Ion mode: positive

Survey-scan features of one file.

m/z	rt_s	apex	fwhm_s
154.992	509	2.3e1	5
258.888	509	1.2e1	10
241.885	510	1.3e1	8
139.984	511	1.4e1	3
186.957	513	5.1e1	6
158.005	513	1.2e1	6
111.983	514	3.3e1	18
169.982	514	1.5e1	4
139.986	517	2.0e1	3
171.995	517	1.7e1	4
100.507	517	1.6e1	4
128.954	518	5.7e1	31
154.993	518	2.0e1	4
156.975	518	1.6e1	4
117.960	520	1.2e1	4
241.887	520	1.7e1	6
265.105	520	1.6e1	6
139.991	521	2.2e1	3
114.971	522	1.2e1	8
141.962	523	4.7e1	51
143.959	524	1.4e1	5
112.960	526	1.4e1	14
171.995	526	1.7e1	3
141.966	527	4.5e1	4
143.964	527	1.6e1	4
137.985	528	1.1e1	3
115.965	528	2.7e1	26
128.953	529	5.6e1	42
169.975	529	1.6e1	3
186.960	529	5.2e1	17
111.985	530	2.8e1	6
117.962	531	1.2e1	6
139.989	532	2.1e1	10
241.887	532	1.6e1	4
275.201	533	1.7e1	3
186.956	535	4.2e1	6
158.003	536	1.5e1	11
111.519	536	1.4e1	16
184.988	536	1.1e1	3
111.980	536	2.3e1	4
169.979	536	1.8e1	5
139.988	537	1.8e1	4
159.964	538	1.3e1	5
112.962	539	1.4e1	3
241.885	541	1.3e1	6
186.957	545	3.9e1	6
267.127	546	4.6e1	4
281.103	546	2.4e1	8
405.201	546	2.2e1	6
488.272	546	1.5e1	3
147.069	546	1.5e1	5
366.039	546	1.5e1	7
404.205	546	5.8e1	8
466.219	546	4.7e1	5
474.243	546	4.6e1	5
425.137	546	3.5e1	7
487.105	547	2.6e1	5
486.099	547	3.1e1	6
159.964	547	1.4e1	12
171.995	547	1.3e1	5
796.340	548	2.4e1	3
139.992	548	2.2e1	7
411.162	548	1.6e1	5
113.015	548	1.2e1	10
288.292	549	1.4e1	4
467.233	549	1.5e1	6
169.980	549	1.3e1	6
115.965	550	2.1e1	15
143.962	550	1.3e1	5
186.962	550	4.2e1	12
111.520	550	1.9e1	8
114.970	550	1.3e1	17
474.251	551	3.5e1	4
111.979	551	2.4e1	5
117.960	551	1.2e1	4
147.064	551	1.1e1	5
112.963	551	1.3e1	4
154.996	552	1.7e1	12
110.018	554	3.2e1	35
258.247	554	1.9e1	5
182.984	555	1.3e1	5
112.518	555	1.1e1	4
169.977	557	1.5e1	7
111.984	558	2.7e1	8
139.991	558	1.9e1	5
158.003	559	1.3e1	14
111.519	561	1.6e1	13
182.962	561	1.4e1	5
128.953	562	5.0e1	64
115.964	562	2.2e1	8
111.985	563	2.6e1	15
143.962	563	1.3e1	4
141.960	564	4.9e1	16
241.891	565	1.7e1	5
157.999	566	1.4e1	4
139.989	566	2.5e1	14
186.959	567	4.5e1	20
112.958	568	1.3e1	10
169.981	571	2.0e1	6
159.970	571	1.3e1	6
110.020	572	3.2e1	4
115.965	572	2.4e1	16
241.889	573	1.7e1	5
143.958	573	1.6e1	3
158.004	573	1.5e1	6
182.991	573	1.2e1	4
140.994	574	1.3e1	10
110.019	578	3.0e1	26
184.986	578	1.7e1	7
111.981	578	1.7e1	11
100.506	579	2.3e1	4
171.994	579	1.5e1	6
158.000	579	1.3e1	7
112.957	580	1.3e1	3
184.987	583	1.9e1	5
117.961	583	1.2e1	16
169.980	584	1.5e1	4
186.962	584	4.2e1	6
186.957	585	4.1e1	14
139.992	585	2.4e1	5
112.517	585	1.3e1	10
1179.129	585	1.2e1	4
154.992	587	2.0e1	5
953.688	587	1.1e1	4
141.961	588	4.5e1	20
159.964	589	1.5e1	7
156.969	589	1.2e1	9
241.885	589	1.4e1	6
171.996	590	1.1e1	10
130.005	590	1.1e1	2
143.960	591	1.6e1	7
241.893	591	1.6e1	4
112.955	591	1.4e1	13
169.976	591	1.2e1	5
183.083	592	2.4e1	7
158.005	593	1.2e1	9
115.967	594	2.1e1	18
113.015	595	1.7e1	2
112.960	596	1.1e1	5
241.881	597	1.7e1	3
186.960	598	3.8e1	17
159.966	598	1.4e1	10
140.991	598	1.1e1	4
241.887	599	1.9e1	4
111.979	600	1.5e1	4
169.979	600	1.1e1	5
112.963	601	1.5e1	5
115.964	603	2.5e1	7
446.251	604	1.7e1	6
461.276	604	1.3e1	8
460.270	605	2.6e1	7
171.994	605	1.2e1	4
143.959	605	2.3e1	9
415.218	606	2.1e1	3
110.019	606	2.7e1	18
112.959	606	1.2e1	5
141.963	607	4.6e1	10
154.995	608	1.9e1	6
139.989	608	2.9e1	34
154.990	608	1.7e1	6
112.517	609	1.4e1	20
100.508	610	2.3e1	30
111.982	610	2.1e1	5
113.017	610	1.1e1	6
130.966	611	2.8e1	7
115.967	612	2.0e1	6
184.989	612	1.9e1	3
158.003	612	1.4e1	12
113.015	613	1.1e1	7
346.295	614	4.9e1	9
135.117	614	1.8e1	5
191.181	614	1.4e1	3
154.996	615	1.5e1	5
360.311	615	5.5e1	6
358.157	615	1.2e1	10
366.147	616	3.9e1	7
705.333	616	2.7e1	3
241.886	616	1.4e1	3
515.325	616	2.6e1	6
243.213	616	1.4e1	5
117.962	616	1.2e1	11
706.340	617	2.1e1	6
111.978	617	1.6e1	4
516.314	617	1.4e1	6
706.823	617	1.2e1	4
285.121	617	1.0e1	4
695.405	617	3.9e1	11
704.319	617	2.1e1	4
779.312	617	1.2e1	6
112.963	617	1.2e1	4
573.239	618	1.6e1	3
615.303	618	1.5e1	7
677.376	618	2.8e1	7
115.965	618	2.6e1	14
367.653	618	2.6e1	6
702.356	618	1.8e1	4
101.070	618	1.2e1	6
309.205	619	1.0e1	3
366.140	619	3.3e1	9
404.333	620	5.3e1	8
